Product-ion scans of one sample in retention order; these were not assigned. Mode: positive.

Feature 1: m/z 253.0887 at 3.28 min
59.063 : 337, 116.968 : 546, 134.979 : 53, 195.036 : 999, 253.091 : 120

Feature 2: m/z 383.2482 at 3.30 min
323.224 : 999, 341.237 : 165, 383.247 : 130

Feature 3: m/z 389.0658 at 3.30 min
116.967 : 283, 134.979 : 44, 195.035 : 999, 329.244 : 132, 371.055 : 191, 389.065 : 73

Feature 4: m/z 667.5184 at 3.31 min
309.211 : 200, 323.227 : 404, 327.223 : 41, 341.239 : 46, 367.302 : 18, 383.249 : 52, 607.492 : 310, 619.499 : 24, 667.520 : 999

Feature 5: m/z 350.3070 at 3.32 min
113.059 : 35, 116.970 : 27, 156.113 : 10, 249.196 : 53, 333.271 : 129, 333.286 : 253, 350.305 : 999

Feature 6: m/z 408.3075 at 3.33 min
81.020 : 136, 94.027 : 55, 150.090 : 62, 164.103 : 69, 178.122 : 76, 192.136 : 61, 206.151 : 109, 220.170 : 95, 221.175 : 713, 222.181 : 45, 236.161 : 48, 248.164 : 57, 249.174 : 50, 249.207 : 44, 250.178 : 999, 266.174 : 247, 294.164 : 56, 362.304 : 182, 408.310 : 442

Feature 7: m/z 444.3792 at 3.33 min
59.063 : 853, 324.232 : 100, 384.253 : 52, 444.378 : 999

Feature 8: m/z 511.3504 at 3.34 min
59.063 : 200, 184.074 : 80, 195.034 : 82, 195.056 : 41, 217.017 : 282, 368.270 : 113, 389.254 : 58, 390.958 : 116, 390.972 : 612, 455.135 : 314, 511.355 : 999

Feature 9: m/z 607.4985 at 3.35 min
59.060 : 49, 195.036 : 163, 217.022 : 140, 323.227 : 999, 341.224 : 166, 413.270 : 305, 431.393 : 88, 443.186 : 67, 443.263 : 45, 465.149 : 46, 545.249 : 99, 547.249 : 335, 581.263 : 51, 607.495 : 439

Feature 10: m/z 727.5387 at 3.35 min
309.208 : 204, 309.238 : 41, 323.230 : 190, 383.259 : 72, 442.999 : 97, 443.264 : 300, 607.479 : 88, 607.510 : 254, 667.518 : 999, 667.560 : 128, 668.514 : 160, 685.541 : 81

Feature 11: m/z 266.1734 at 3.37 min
57.036 : 25, 87.042 : 61, 123.043 : 145, 149.098 : 160, 165.002 : 168, 231.129 : 249, 231.163 : 299, 249.137 : 413, 249.189 : 155, 266.176 : 999

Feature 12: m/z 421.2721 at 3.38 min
112.999 : 226, 169.027 : 999, 198.954 : 85, 256.963 : 72, 256.996 : 244, 257.016 : 48, 275.026 : 66, 338.962 : 55

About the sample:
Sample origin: Homo sapiens
Material: fasted plasma
Clinical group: bipolar disorder (type I)
Method: positive mode QTOF
Dataset: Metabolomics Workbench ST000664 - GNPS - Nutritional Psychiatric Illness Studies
